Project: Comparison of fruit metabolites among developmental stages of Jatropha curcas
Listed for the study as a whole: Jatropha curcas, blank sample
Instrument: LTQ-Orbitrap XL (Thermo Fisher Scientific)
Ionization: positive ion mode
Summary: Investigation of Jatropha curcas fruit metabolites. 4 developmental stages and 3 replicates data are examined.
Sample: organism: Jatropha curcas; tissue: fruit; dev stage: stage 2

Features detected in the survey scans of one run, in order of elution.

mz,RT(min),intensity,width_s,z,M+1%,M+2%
132.004,0.23,6.1e5,8,-,-,-
102.013,0.23,3.7e5,13,-,-,-
102.013,0.38,3.5e5,13,-,-,-
235.175,0.64,7.2e4,60,-,-,-
132.004,0.67,5.0e5,23,-,-,-
102.013,0.76,3.7e5,23,-,-,-
235.176,0.83,7.4e4,11,-,-,-
116.976,1.05,7.9e4,136,-,-,-
171.149,1.15,4.6e5,14,-,-,-
176.013,1.19,2.2e5,166,-,-,-
162.070,1.22,2.7e5,159,-,-,-
235.175,1.22,7.0e4,43,-,-,-
148.018,1.25,1.8e5,73,-,-,-
171.149,1.31,4.8e5,29,-,-,-
102.013,1.31,4.1e5,35,-,-,-
102.013,1.60,3.8e5,10,-,-,-
102.013,1.70,3.5e5,28,-,-,-
182.985,1.93,1.8e5,205,-,-,-
171.149,2.16,5.2e5,109,-,-,-
132.004,2.16,3.3e5,8,-,-,-
143.039,2.30,5.6e5,62,-,-,-
134.987,2.30,3.4e5,108,-,-,-
132.003,2.33,3.0e5,95,-,-,-
130.008,2.36,6.9e5,10,-,-,-
130.008,2.53,6.6e5,32,-,-,-
102.013,2.63,2.3e5,110,-,-,-
235.176,2.69,8.3e4,50,-,-,-
134.987,2.99,4.0e5,46,-,-,-
103.112,3.02,4.5e5,58,-,-,-
130.008,3.19,5.1e5,56,-,-,-
255.232,3.52,1.9e5,168,-,-,-
103.112,3.55,5.3e5,28,-,-,-
134.987,3.62,3.7e5,66,-,-,-
269.247,3.65,7.8e4,157,-,-,-
235.175,3.65,7.2e4,53,-,-,-
131.052,3.72,9.1e4,173,-,-,-
328.321,3.95,1.1e5,135,1,27,-
1147.757,3.95,7.8e4,108,-,-,-
553.261,3.95,6.8e4,85,-,-,-
241.216,3.98,6.7e4,125,-,-,-
141.959,4.08,2.0e5,71,-,-,-
103.112,4.11,6.1e5,14,-,-,-
235.175,4.11,9.2e4,36,-,-,-
195.063,4.11,9.1e4,67,-,-,-
1146.753,4.21,1.1e5,177,-,-,-
176.032,4.34,1.7e5,92,-,-,-
223.058,4.34,1.1e5,76,-,-,-
436.342,4.34,1.0e5,171,-,-,-
204.027,4.37,2.1e5,108,-,-,-
551.351,4.43,1.7e5,58,-,-,-
171.149,4.49,4.9e5,71,-,-,-
300.289,4.53,1.2e5,76,1,19,-
110.008,4.59,2.1e5,7,-,-,-
119.107,4.59,6.9e4,13,-,-,-
170.066,4.62,2.9e5,7,-,-,-
112.006,4.65,5.9e5,5,-,-,-
411.454,4.65,2.9e5,17,-,-,-
411.705,4.65,1.6e5,16,-,-,-
154.013,4.65,6.7e4,7,-,-,-
547.936,4.68,6.4e5,13,3,102,-
562.337,4.68,3.7e5,18,2,83,-
146.165,4.68,1.0e5,17,-,-,-
586.263,4.68,8.6e4,9,-,-,-
130.522,4.70,3.3e5,5,-,-,-
123.040,4.70,8.5e4,8,-,-,-
570.594,4.70,7.6e4,8,3,82,-
255.939,4.70,6.6e4,8,-,-,-
411.955,4.70,6.6e4,11,-,-,-
411.204,4.75,2.8e5,19,-,-,-
563.341,4.75,1.1e5,10,-,-,-
189.079,4.75,1.1e5,31,-,-,-
151.023,4.75,7.7e4,24,-,-,-
585.929,4.75,6.9e4,6,-,-,-
122.537,4.78,1.0e5,25,-,-,-
346.975,4.78,8.8e4,21,2,58,-
266.982,4.78,7.4e4,21,-,-,-
338.967,4.78,6.8e4,9,-,-,-
339.967,4.80,2.2e5,24,-,-,-
170.063,4.80,1.9e5,10,-,-,-
427.950,4.80,1.6e5,19,-,-,-
475.429,4.80,1.4e5,21,-,-,-
188.083,4.80,1.1e5,29,-,-,-
281.480,4.80,1.1e5,22,-,-,-
386.924,4.80,8.6e4,21,-,-,-
111.005,4.80,8.3e4,17,-,-,-
401.940,4.80,8.1e4,22,-,-,-
267.981,4.80,6.5e4,9,-,-,-
170.069,4.83,1.6e5,22,-,-,-
338.470,4.83,1.6e5,19,-,-,-
110.003,4.83,1.4e5,16,-,-,-
547.416,4.83,1.3e5,18,-,-,-
280.979,4.83,1.3e5,24,-,-,-
396.961,4.83,1.1e5,19,-,-,-
265.021,4.83,1.0e5,22,-,-,-
249.046,4.83,8.5e4,22,-,-,-
269.018,4.83,7.9e4,21,-,-,-
240.953,4.83,7.3e4,21,-,-,-
366.965,4.85,1.3e5,13,-,-,-
443.987,4.85,1.3e5,19,-,-,-
584.892,4.85,1.2e5,18,-,-,-
397.958,4.85,1.1e5,21,-,-,-
146.030,4.85,1.1e5,22,-,-,-
112.068,4.85,1.0e5,32,-,-,-
110.001,4.85,9.2e4,22,-,-,-
110.002,4.85,8.9e4,24,-,-,-
583.250,4.85,7.7e4,13,-,-,-
543.924,4.85,7.6e4,19,-,-,-
245.018,4.88,3.6e5,21,-,-,-
442.986,4.88,2.7e5,21,-,-,-
497.910,4.88,2.4e5,21,-,-,-
143.050,4.88,2.0e5,24,-,-,-
252.985,4.88,2.0e5,21,-,-,-
113.010,4.88,1.9e5,24,-,-,-
286.959,4.88,1.7e5,21,-,-,-
367.466,4.88,1.3e5,19,-,-,-
531.921,4.88,1.2e5,19,-,-,-
304.078,4.88,1.1e5,21,-,-,-
490.943,4.88,1.1e5,12,3,96,-
331.004,4.88,1.1e5,22,-,-,-
253.983,4.88,1.0e5,22,-,-,-
288.956,4.88,8.0e4,18,-,-,-
640.884,4.88,7.8e4,16,-,-,-
621.244,4.88,7.8e4,10,-,-,-
227.991,4.88,7.3e4,24,-,-,-
460.432,4.88,6.6e4,15,-,-,-
188.734,4.88,6.5e4,25,-,-,-
461.432,4.88,6.5e4,21,-,-,-
471.912,4.88,6.5e4,15,-,-,-
683.878,4.88,6.5e4,13,-,-,-
170.047,4.90,3.3e5,24,-,-,-
283.026,4.90,2.8e5,24,1,22,38
184.960,4.90,1.8e5,21,-,-,-
338.971,4.90,1.7e5,7,-,-,-
582.895,4.90,1.7e5,21,2,75,-
134.045,4.90,1.7e5,19,-,-,-
287.045,4.90,1.7e5,19,-,-,-
417.439,4.90,1.4e5,21,-,-,-
431.938,4.90,1.4e5,18,-,-,-
432.936,4.90,9.8e4,16,-,-,-
517.923,4.90,9.4e4,16,2,100,-
302.057,4.90,9.1e4,21,-,-,-
167.067,4.90,8.7e4,26,-,-,-
433.935,4.90,7.7e4,18,-,-,-
569.897,4.90,7.3e4,16,-,-,-
525.905,4.90,6.9e4,19,-,-,-
151.015,4.90,6.8e4,13,-,-,-
147.051,4.93,7.0e5,21,-,-,-
189.097,4.93,6.9e5,22,1,12,14
496.909,4.93,3.6e5,21,-,-,-
151.041,4.93,3.2e5,19,-,-,-
130.041,4.93,3.1e5,22,-,-,-
151.031,4.93,2.5e5,22,-,-,-
175.045,4.93,2.4e5,24,-,-,-
151.043,4.93,2.2e5,19,-,-,-
131.521,4.93,2.1e5,22,-,-,-
192.062,4.93,1.8e5,18,-,-,-
400.939,4.93,1.6e5,19,-,-,-
418.438,4.93,1.6e5,15,-,-,-
151.027,4.93,1.6e5,22,-,-,-
546.917,4.93,1.6e5,19,-,-,-
140.028,4.93,1.2e5,13,-,-,-
544.923,4.93,1.1e5,15,-,-,-
431.437,4.93,1.1e5,21,-,-,-
380.963,4.93,1.1e5,19,-,-,-
223.982,4.93,1.1e5,22,-,-,-
368.464,4.93,1.0e5,16,-,-,-
165.051,4.93,1.0e5,25,-,-,-
629.909,4.93,9.2e4,9,-,-,-
119.515,4.93,8.0e4,21,-,-,-
697.875,4.93,7.7e4,12,-,-,-
555.901,4.93,7.5e4,18,-,-,-
575.413,4.93,7.2e4,15,2,88,-
188.728,4.93,7.1e4,24,-,-,-
170.060,4.93,7.1e4,22,-,-,-
698.875,4.93,7.1e4,10,-,-,-
245.995,4.93,7.0e4,18,-,-,-
290.984,4.93,6.9e4,22,-,-,-
289.985,4.93,6.9e4,25,-,-,-
103.561,4.93,6.6e4,16,-,-,-
170.072,4.93,6.6e4,21,-,-,-
267.008,4.93,6.4e4,15,-,-,-
130.522,4.95,4.9e5,21,-,-,-
261.031,4.95,4.7e5,21,1,25,32
410.924,4.95,3.5e5,21,1,43,58
310.976,4.95,3.3e5,24,-,-,-
228.108,4.95,2.6e5,29,-,-,-
395.960,4.95,2.1e5,21,-,-,-
194.147,4.95,1.6e5,31,-,-,-
417.940,4.95,1.6e5,19,-,-,-
131.023,4.95,1.5e5,21,-,-,-
182.956,4.95,1.3e5,10,-,-,-
461.932,4.95,1.3e5,10,2,51,-
103.051,4.95,1.2e5,16,-,-,-
174.025,4.95,1.2e5,12,-,-,-
610.890,4.95,9.9e4,16,-,-,-
547.916,4.95,9.6e4,19,-,-,-
183.957,4.95,7.3e4,9,-,-,-
544.256,4.95,7.2e4,13,-,-,-
659.570,4.95,6.8e4,10,-,-,-
303.078,4.98,4.9e5,21,-,-,-
157.015,4.98,4.7e5,19,-,-,-
188.077,4.98,4.4e5,22,-,-,-
114.988,4.98,4.0e5,21,-,-,-
383.929,4.98,4.0e5,21,-,-,-
270.946,4.98,3.5e5,22,1,29,-
269.949,4.98,3.3e5,22,-,-,-
227.984,4.98,3.2e5,18,-,-,-
218.984,4.98,3.2e5,21,-,-,-
171.044,4.98,2.8e5,21,-,-,-
532.920,4.98,2.4e5,18,2,57,-
269.011,4.98,2.2e5,22,-,-,-
498.906,4.98,2.2e5,22,-,-,-
583.895,4.98,1.8e5,10,2,47,-
385.927,4.98,1.8e5,19,-,-,-
532.419,4.98,1.7e5,15,-,-,-
444.984,4.98,1.7e5,21,1,43,-
468.914,4.98,1.6e5,21,-,-,-
475.929,4.98,1.5e5,19,2,62,-
305.075,4.98,1.5e5,21,-,-,-
499.907,4.98,1.4e5,21,-,-,-
446.935,4.98,1.2e5,15,2,71,-
537.936,4.98,1.2e5,9,1,51,-
288.042,4.98,1.1e5,18,-,-,-
519.421,4.98,1.1e5,19,-,-,-
219.985,4.98,1.1e5,19,-,-,-
381.961,4.98,1.0e5,12,2,76,-
469.915,4.98,9.9e4,19,-,-,-
102.034,4.98,9.8e4,14,-,-,-
199.212,4.98,9.8e4,22,-,-,-
402.937,4.98,9.6e4,19,-,-,-
556.967,4.98,9.0e4,16,-,-,-
526.901,4.98,8.7e4,19,-,-,-
500.904,4.98,8.7e4,22,-,-,-
110.509,4.98,8.4e4,21,-,-,-
347.974,4.98,8.4e4,13,-,-,-
224.987,4.98,8.1e4,18,-,-,-
582.583,4.98,8.1e4,10,3,118,-
582.395,4.98,7.9e4,18,-,-,-
224.985,4.98,7.9e4,24,-,-,-
611.890,4.98,7.7e4,21,-,-,-
116.985,4.98,7.4e4,15,-,-,-
120.013,4.98,7.4e4,18,-,-,-
126.040,4.98,7.3e4,24,-,-,-
208.082,4.98,7.0e4,22,-,-,-
641.884,4.98,6.8e4,16,-,-,-
492.276,4.98,6.5e4,13,-,-,-
197.041,5.00,6.7e5,22,1,12,16
337.970,5.00,6.5e5,22,1,15,-
105.003,5.00,5.4e5,19,-,-,-
132.998,5.00,4.2e5,21,-,-,-
125.986,5.00,4.0e5,16,-,-,-
311.973,5.00,3.9e5,22,1,19,19
384.926,5.00,3.7e5,21,-,-,-
181.989,5.00,3.5e5,16,-,-,-
139.527,5.00,3.1e5,26,-,-,-
329.006,5.00,3.0e5,21,-,-,-
295.969,5.00,2.9e5,12,-,-,-
119.014,5.00,2.8e5,15,-,-,-
216.072,5.00,2.6e5,21,-,-,-
211.093,5.00,2.5e5,21,-,-,-
123.041,5.00,2.2e5,21,-,-,-
239.967,5.00,2.1e5,13,-,-,-
122.532,5.00,1.9e5,26,-,-,-
470.912,5.00,1.5e5,19,-,-,-
306.957,5.00,1.5e5,9,-,-,-
111.006,5.00,1.4e5,24,-,-,-
545.918,5.00,1.4e5,7,2,106,-
269.995,5.00,1.2e5,21,-,-,-
220.981,5.00,1.2e5,18,-,-,-
330.007,5.00,1.1e5,21,-,-,-
148.051,5.00,1.1e5,16,-,-,-
451.950,5.00,1.1e5,19,-,-,-
149.048,5.00,1.0e5,21,-,-,-
339.469,5.00,1.0e5,21,-,-,-
367.963,5.00,1.0e5,19,-,-,-
476.928,5.00,9.8e4,16,-,-,-
281.978,5.00,9.6e4,22,-,-,-
639.884,5.00,9.5e4,16,-,-,-
253.485,5.00,9.4e4,21,-,-,-
474.430,5.00,9.1e4,19,-,-,-
357.001,5.00,9.1e4,19,-,-,-
381.463,5.00,9.1e4,18,-,-,-
524.904,5.00,8.6e4,18,-,-,-
315.000,5.00,8.5e4,16,-,-,-
545.418,5.00,7.9e4,18,-,-,-
612.887,5.00,7.5e4,16,-,-,-
184.954,5.00,7.3e4,18,-,-,-
534.418,5.00,7.0e4,18,-,-,-
188.744,5.00,6.6e4,24,-,-,-
102.055,5.00,6.5e4,24,-,-,-
140.962,5.02,6.4e5,12,-,-,-
254.942,5.02,5.8e5,12,-,-,-
263.933,5.02,4.6e5,7,-,-,-
149.953,5.02,3.9e5,9,-,-,-
190.980,5.02,3.4e5,9,-,-,-
265.930,5.02,3.1e5,7,-,-,-
304.960,5.02,2.0e5,7,-,-,-
167.013,5.02,1.8e5,15,-,-,-
151.950,5.02,1.7e5,9,-,-,-
195.621,5.02,1.7e5,12,-,-,-
267.929,5.02,1.5e5,9,-,-,-
432.436,5.02,1.5e5,10,-,-,-
192.976,5.02,1.5e5,9,-,-,-
153.949,5.02,1.3e5,8,-,-,-
474.930,5.02,1.3e5,21,-,-,-
151.028,5.02,1.2e5,25,-,-,-
418.939,5.02,1.1e5,21,2,71,-
296.943,5.02,1.1e5,22,-,-,-
140.526,5.02,1.1e5,21,-,-,-
256.940,5.02,1.0e5,10,-,-,-
194.975,5.02,9.9e4,11,-,-,-
460.933,5.02,9.5e4,19,-,-,-
182.955,5.02,8.1e4,24,-,-,-
308.956,5.02,8.0e4,6,-,-,-
111.061,5.02,7.5e4,24,-,-,-
253.135,5.05,1.1e5,10,-,-,-
117.576,5.07,1.4e5,6,-,-,-
255.939,5.07,1.4e5,8,-,-,-
215.994,5.10,2.0e5,11,-,-,-
234.145,5.10,9.3e4,10,-,-,-
146.087,5.10,8.7e4,8,-,-,-
184.986,5.10,8.0e4,13,-,-,-
131.082,5.10,7.8e4,8,-,-,-
563.338,5.10,6.6e4,11,2,55,-
147.113,5.13,4.7e5,5,-,-,-
234.001,5.13,2.3e5,8,-,-,-
109.579,5.13,1.9e5,12,-,-,-
161.030,5.13,1.1e5,34,-,-,-
548.270,5.16,5.3e5,13,-,-,-
141.959,5.16,1.8e5,15,-,-,-
182.985,5.16,1.6e5,15,-,-,-
218.150,5.16,1.6e5,12,-,-,-
124.584,5.16,1.5e5,10,-,-,-
548.937,5.16,1.2e5,12,-,-,-
201.008,5.16,7.5e4,14,-,-,-
166.600,5.16,7.2e4,9,-,-,-
235.000,5.16,7.1e4,7,-,-,-
563.340,5.16,7.0e4,7,2,52,-
248.161,5.16,6.9e4,10,-,-,-
411.954,5.16,6.9e4,8,-,-,-
553.268,5.16,6.7e4,10,3,80,-
218.060,5.16,6.7e4,14,-,-,-
189.980,5.16,6.5e4,14,-,-,-
158.003,5.19,6.3e5,12,1,5,-
130.086,5.19,5.9e5,5,1,7,-
403.999,5.19,2.2e5,7,-,-,-
177.034,5.19,2.0e5,14,-,-,-
153.095,5.19,1.2e5,12,-,-,-
202.503,5.19,9.8e4,9,-,-,-
129.576,5.19,9.8e4,11,-,-,-
134.987,5.19,8.6e4,16,-,-,-
103.112,5.22,6.6e5,19,1,7,-
283.263,5.22,3.7e5,17,1,19,-
154.013,5.22,1.9e5,9,-,-,-
115.087,5.22,1.3e5,9,-,-,-
116.071,5.22,1.3e5,9,-,-,-
487.109,5.22,1.3e5,7,-,-,-
1118.724,5.22,9.2e4,14,1,83,-
130.008,5.22,8.7e4,16,-,-,-
551.351,5.22,7.5e4,14,2,85,-
133.500,5.22,7.4e4,11,-,-,-
341.003,5.25,6.4e5,9,-,-,-
171.149,5.25,3.9e5,17,1,9,-
201.993,5.25,3.2e5,9,-,-,-
540.612,5.25,2.6e5,11,3,59,-
391.284,5.25,2.2e5,14,1,31,-
222.028,5.25,2.2e5,7,-,-,-
179.981,5.25,2.0e5,7,-,-,-
195.088,5.25,1.7e5,17,-,-,-
255.232,5.25,1.6e5,16,-,-,-
204.995,5.25,1.3e5,7,-,-,-
818.413,5.25,1.3e5,16,2,80,-
203.998,5.25,1.1e5,7,-,-,-
163.133,5.25,1.1e5,14,-,-,-
161.971,5.25,1.0e5,7,-,-,-
147.115,5.25,8.6e4,9,-,-,-
199.181,5.25,8.5e4,14,-,-,-
309.166,5.25,8.4e4,7,-,-,-
267.268,5.25,8.4e4,16,-,-,-
358.030,5.25,7.7e4,9,-,-,-
145.068,5.25,7.2e4,17,-,-,-
236.165,5.25,7.1e4,23,-,-,-
131.052,5.25,6.8e4,14,-,-,-
166.036,5.25,6.8e4,18,-,-,-
380.032,5.28,5.7e5,21,1,14,12
1101.696,5.28,3.9e5,9,1,75,24
221.024,5.28,1.3e5,9,-,-,-
187.126,5.28,8.9e4,17,-,-,-
209.965,5.28,8.6e4,7,-,-,-
308.000,5.28,8.2e4,19,1,18,97
175.090,5.28,6.5e4,16,-,-,-
446.733,5.31,5.1e5,7,-,-,-
158.913,5.31,3.4e5,6,-,-,-
283.036,5.31,3.1e5,7,-,-,-
378.959,5.31,3.0e5,7,-,-,-
294.836,5.31,2.7e5,6,-,-,-
878.377,5.31,1.2e5,7,-,-,-
176.885,5.34,4.5e5,9,-,-,-
312.808,5.34,2.5e5,7,-,-,-
176.882,5.34,1.5e5,9,-,-,-
